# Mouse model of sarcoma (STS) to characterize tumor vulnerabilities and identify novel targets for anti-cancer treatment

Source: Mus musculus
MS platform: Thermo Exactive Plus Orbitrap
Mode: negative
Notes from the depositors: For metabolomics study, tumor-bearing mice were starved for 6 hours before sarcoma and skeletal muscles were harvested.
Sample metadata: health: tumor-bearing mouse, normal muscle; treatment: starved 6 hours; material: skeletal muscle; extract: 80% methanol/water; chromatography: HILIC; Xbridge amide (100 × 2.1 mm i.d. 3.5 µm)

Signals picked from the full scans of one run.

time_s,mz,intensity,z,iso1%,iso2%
486,153.028,4.6e4,-,-,-
486,320.129,2.4e4,-,-,-
486,473.163,2.4e4,-,-,-
486,181.048,2.1e4,-,-,-
486,266.070,2.0e4,-,-,-
486,282.024,1.8e4,-,-,-
486,258.110,1.8e4,-,-,-
486,164.072,1.7e4,-,-,-
487,341.109,2.1e5,1,15,-
487,221.067,1.3e5,-,-,-
487,401.131,8.8e4,1,18,-
487,222.015,8.5e4,-,-,-
487,399.200,6.6e4,-,-,-
487,225.099,5.6e4,-,-,-
487,601.140,5.1e4,-,-,-
487,493.168,4.4e4,-,-,-
487,238.076,3.2e4,-,-,-
487,172.143,2.5e4,-,-,-
487,281.088,1.7e4,-,-,-
487,819.598,1.1e4,-,-,-
488,439.086,2.5e5,1,14,-
488,321.131,1.4e5,-,-,-
488,188.068,9.7e4,-,-,-
488,254.959,5.5e4,-,-,-
488,220.971,2.3e4,-,-,-
488,152.044,2.0e4,-,-,-
488,357.948,1.9e4,-,-,-
488,265.075,1.8e4,-,-,-
488,466.124,1.4e4,-,-,-
488,419.108,1.3e4,-,-,-
488,423.031,1.2e4,-,-,-
489,356.580,2.1e5,2,23,-
489,367.066,6.1e4,-,-,-
489,714.169,4.5e4,-,-,-
489,244.094,3.9e4,-,-,-
489,271.105,3.6e4,-,-,-
489,513.123,2.8e4,-,-,-
489,170.057,1.8e4,-,-,-
489,101.061,1.7e4,-,-,-
489,529.118,1.4e4,-,-,-
489,218.999,1.1e4,-,-,-
491,179.050,1.7e5,-,-,-
491,145.098,8.9e4,-,-,-
491,179.046,6.8e4,-,-,-
491,101.024,4.7e4,-,-,-
491,353.507,3.2e4,-,-,-
491,143.071,2.1e4,-,-,-
491,166.015,1.5e4,-,-,-
491,131.035,1.5e4,-,-,-
492,261.059,3.3e5,1,9,-
492,359.120,2.3e5,-,-,-
492,179.048,2.2e5,-,-,-
492,225.062,2.2e5,-,-,-
492,201.038,1.9e5,-,-,-
492,179.064,1.9e5,-,-,-
492,299.015,1.8e5,-,-,-
492,221.012,1.5e5,-,-,-
492,179.063,1.5e5,-,-,-
492,341.147,1.4e5,1,13,-
492,117.019,1.2e5,-,-,-
492,159.030,1.2e5,-,-,-
492,312.109,1.1e5,-,-,-
492,320.075,9.6e4,-,-,-
492,252.039,9.2e4,-,-,-
492,261.047,7.9e4,-,-,-
492,179.067,7.4e4,-,-,-
492,241.060,7.1e4,-,-,-
492,177.041,6.6e4,-,-,-
492,175.025,6.4e4,-,-,-
492,143.035,6.4e4,-,-,-
492,337.046,6.3e4,-,-,-
492,215.033,6.2e4,-,-,-
492,113.024,5.8e4,-,-,-
492,227.054,5.3e4,-,-,-
492,196.895,5.2e4,-,-,-
492,155.010,5.1e4,-,-,-
492,254.913,4.8e4,-,-,-
492,321.068,4.7e4,-,-,-
492,155.059,4.6e4,-,-,-
492,246.950,4.1e4,-,-,-
492,219.049,3.5e4,-,-,-
492,228.064,3.3e4,-,-,-
492,126.905,3.2e4,-,-,-
492,314.906,3.2e4,-,-,-
492,331.072,3.1e4,-,-,-
492,236.903,3.0e4,-,-,-
492,342.058,2.8e4,-,-,-
492,407.118,2.7e4,-,-,-
492,235.014,2.7e4,-,-,-
492,310.126,2.5e4,-,-,-
492,285.019,2.3e4,-,-,-
492,336.888,2.2e4,-,-,-
492,337.000,2.2e4,-,-,-
492,202.939,2.2e4,-,-,-
492,187.072,2.1e4,-,-,-
492,284.099,2.1e4,-,-,-
492,217.012,1.9e4,-,-,-
492,303.083,1.8e4,-,-,-
492,263.038,1.8e4,-,-,-
492,123.009,1.6e4,-,-,-
492,324.094,1.6e4,-,-,-
492,204.026,1.4e4,-,-,-
492,325.185,1.3e4,-,-,-
492,466.999,1.1e4,-,-,-
493,178.973,1.4e5,-,-,-
493,369.022,4.4e4,-,-,-
493,286.189,3.6e4,-,-,-
493,178.072,3.6e4,-,-,-
493,116.929,3.1e4,-,-,-
493,304.229,2.9e4,-,-,-
493,442.089,2.4e4,-,-,-
493,283.029,2.4e4,-,-,-
493,198.983,2.1e4,-,-,-
493,175.947,2.0e4,-,-,-
493,357.142,1.9e4,-,-,-
493,135.045,1.8e4,-,-,-
493,246.063,1.7e4,-,-,-
493,273.002,1.6e4,-,-,-
493,220.179,1.6e4,-,-,-
493,234.914,1.3e4,-,-,-
493,196.054,1.3e4,-,-,-
493,203.056,1.3e4,-,-,-
493,258.171,1.2e4,-,-,-
493,313.128,1.2e4,-,-,-
493,295.081,1.0e4,-,-,-
493,157.036,1.0e4,-,-,-
493,216.992,9.6e3,-,-,-
493,336.974,9.4e3,-,-,-
493,232.902,9.0e3,-,-,-
494,122.970,2.4e5,-,-,-
494,264.109,2.0e5,1,12,-
494,119.017,1.9e5,-,-,-
494,297.157,1.5e5,-,-,-
494,280.036,1.4e5,-,-,-
494,211.084,1.3e5,-,-,-
494,176.044,7.4e4,-,-,-
494,161.010,6.1e4,-,-,-
494,284.126,4.9e4,-,-,-
494,528.115,3.8e4,-,-,-
494,274.021,3.6e4,-,-,-
494,362.086,2.4e4,-,-,-
494,300.120,2.4e4,-,-,-
494,409.105,2.2e4,-,-,-
494,158.127,2.0e4,-,-,-
494,136.052,1.6e4,-,-,-
494,176.944,1.6e4,-,-,-
494,145.014,1.6e4,-,-,-
494,193.100,1.5e4,-,-,-
494,234.158,1.5e4,-,-,-
494,122.025,1.4e4,-,-,-
494,256.996,1.3e4,-,-,-
494,163.008,1.1e4,-,-,-
494,337.129,1.1e4,-,-,-
496,250.093,1.0e5,-,-,-
496,244.059,6.1e4,-,-,-
496,227.202,5.7e4,-,-,-
496,290.068,4.8e4,-,-,-
496,122.985,4.3e4,-,-,-
496,255.110,3.5e4,-,-,-
496,350.089,2.3e4,-,-,-
496,393.101,2.2e4,-,-,-
496,152.927,2.0e4,-,-,-
496,200.955,1.8e4,-,-,-
496,278.047,1.5e4,-,-,-
496,168.981,1.2e4,-,-,-
496,327.142,1.0e4,-,-,-
497,182.059,1.1e5,-,-,-
497,236.078,4.7e4,-,-,-
497,405.092,4.6e4,-,-,-
497,194.938,4.5e4,-,-,-
497,299.136,3.3e4,-,-,-
497,236.065,2.2e4,-,-,-
497,213.100,2.0e4,-,-,-
497,175.996,1.7e4,-,-,-
497,214.940,1.7e4,-,-,-
497,219.007,1.6e4,-,-,-
497,194.982,1.4e4,-,-,-
497,257.089,1.2e4,-,-,-
497,392.073,1.2e4,-,-,-
497,120.017,1.1e4,-,-,-
497,243.966,1.1e4,-,-,-
497,240.964,1.1e4,-,-,-
497,160.977,1.1e4,-,-,-
497,210.959,8.3e3,-,-,-
498,132.982,8.2e4,-,-,-
498,493.168,7.0e4,-,-,-
498,178.945,5.1e4,-,-,-
498,302.147,4.9e4,-,-,-
498,433.147,4.9e4,-,-,-
498,180.941,3.0e4,-,-,-
498,448.005,2.6e4,-,-,-
498,160.016,2.5e4,-,-,-
498,187.010,2.4e4,-,-,-
498,238.911,2.2e4,-,-,-
498,154.947,2.1e4,-,-,-
498,155.002,2.0e4,-,-,-
498,147.041,1.9e4,-,-,-
498,232.975,1.8e4,-,-,-
498,118.952,1.7e4,-,-,-
498,252.970,1.7e4,-,-,-
